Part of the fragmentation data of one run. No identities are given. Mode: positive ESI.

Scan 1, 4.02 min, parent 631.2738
m/e | Intensity [%]
133.087 | 16
199.127 | 10
204.003 | 11
214.117 | 12
230.152 | 11
283.107 | 17
284.905 | 10
293.146 | 13
299.138 | 38
324.693 | 10
329.148 | 24
343.130 | 44
396.208 | 11
572.245 | 12
592.299 | 11
628.312 | 20
629.326 | 14
631.276 | 100

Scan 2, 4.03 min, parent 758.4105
m/e | Intensity [%]
133.083 | 13
215.128 | 35
284.159 | 11
343.168 | 13
435.215 | 13
436.231 | 10
450.210 | 13
502.295 | 12
508.243 | 73
509.246 | 42
510.254 | 13
561.312 | 10
633.320 | 11
634.353 | 10
635.341 | 16
756.338 | 10
756.396 | 36
758.412 | 100

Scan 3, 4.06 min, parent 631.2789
m/e | Intensity [%]
87.044 | 13
89.059 | 15
180.103 | 12
183.140 | 13
241.150 | 11
249.133 | 11
259.158 | 11
299.141 | 25
325.148 | 15
328.092 | 11
343.128 | 20
345.144 | 11
619.300 | 12
627.769 | 10
628.263 | 12
628.324 | 11
629.302 | 15
631.274 | 100

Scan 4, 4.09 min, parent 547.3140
m/e | Intensity [%]
89.059 | 38
128.061 | 9
133.086 | 37
155.097 | 11
172.083 | 9
177.115 | 26
178.112 | 13
185.778 | 9
186.117 | 15
273.121 | 12
274.133 | 11
285.163 | 12
299.177 | 54
400.111 | 11
459.260 | 9
545.319 | 14
545.363 | 11
547.319 | 100

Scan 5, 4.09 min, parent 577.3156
m/e | Intensity [%]
80.055 | 19
89.058 | 31
117.091 | 15
124.081 | 34
133.085 | 23
146.094 | 26
177.114 | 49
182.135 | 14
201.110 | 14
221.136 | 18
225.135 | 14
235.807 | 18
265.169 | 16
298.169 | 16
323.844 | 18
333.040 | 14
575.275 | 14
577.323 | 100

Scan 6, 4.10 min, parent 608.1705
m/e | Intensity [%]
133.087 | 16
150.093 | 20
151.093 | 8
166.087 | 11
168.103 | 27
177.111 | 14
180.101 | 8
221.136 | 8
273.125 | 18
287.162 | 10
289.155 | 46
290.160 | 9
293.184 | 13
315.130 | 8
317.151 | 17
549.157 | 26
605.307 | 15
608.173 | 100

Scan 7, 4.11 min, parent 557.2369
m/e | Intensity [%]
80.053 | 12
89.059 | 20
117.089 | 10
133.079 | 9
144.078 | 13
146.093 | 11
153.124 | 8
155.099 | 11
177.111 | 14
183.092 | 14
187.012 | 9
228.111 | 10
229.142 | 8
259.164 | 9
271.107 | 10
297.112 | 8
377.161 | 8
557.240 | 100

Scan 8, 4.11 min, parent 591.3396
m/e | Intensity [%]
80.054 | 15
89.061 | 55
102.071 | 24
124.079 | 18
131.071 | 14
133.086 | 31
146.093 | 28
166.089 | 17
168.115 | 10
177.112 | 30
199.120 | 18
221.135 | 32
331.713 | 10
343.165 | 20
371.004 | 10
551.303 | 12
572.669 | 10
591.333 | 100

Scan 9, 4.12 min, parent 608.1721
m/e | Intensity [%]
89.057 | 7
102.068 | 9
133.087 | 11
166.085 | 10
168.101 | 13
177.113 | 11
180.100 | 16
188.099 | 9
273.122 | 8
275.172 | 10
289.157 | 14
301.153 | 27
302.153 | 9
424.741 | 8
490.146 | 12
549.154 | 12
605.322 | 13
608.172 | 100

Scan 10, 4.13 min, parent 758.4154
m/e | Intensity [%]
171.061 | 4
276.157 | 5
297.083 | 4
340.210 | 5
343.163 | 6
376.205 | 9
436.226 | 9
508.243 | 32
509.252 | 15
510.258 | 14
561.317 | 15
619.302 | 4
633.307 | 5
634.336 | 14
635.345 | 6
648.088 | 6
756.409 | 15
758.412 | 100

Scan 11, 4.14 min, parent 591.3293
m/e | Intensity [%]
80.054 | 17
89.061 | 47
115.072 | 12
117.090 | 13
124.082 | 17
133.086 | 39
168.110 | 15
177.111 | 23
221.140 | 15
232.132 | 18
265.162 | 15
299.135 | 18
300.148 | 15
344.179 | 17
364.172 | 12
466.233 | 29
467.236 | 12
591.336 | 100

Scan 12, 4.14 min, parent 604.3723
m/e | Intensity [%]
89.059 | 100
126.087 | 17
133.084 | 63
155.101 | 18
166.091 | 35
177.113 | 33
254.147 | 23
273.157 | 32
285.158 | 19
299.141 | 50
301.156 | 92
302.152 | 14
351.881 | 15
548.139 | 14
549.157 | 16
585.265 | 14
591.333 | 13
601.250 | 13

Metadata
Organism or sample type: Homo sapiens
Mass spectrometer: maXis impact HD
Material: stool (fecal swab)
Method: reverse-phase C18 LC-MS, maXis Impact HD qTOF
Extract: 90% ethanol-water
Title: American Gut Phase 1 - Metabolomics
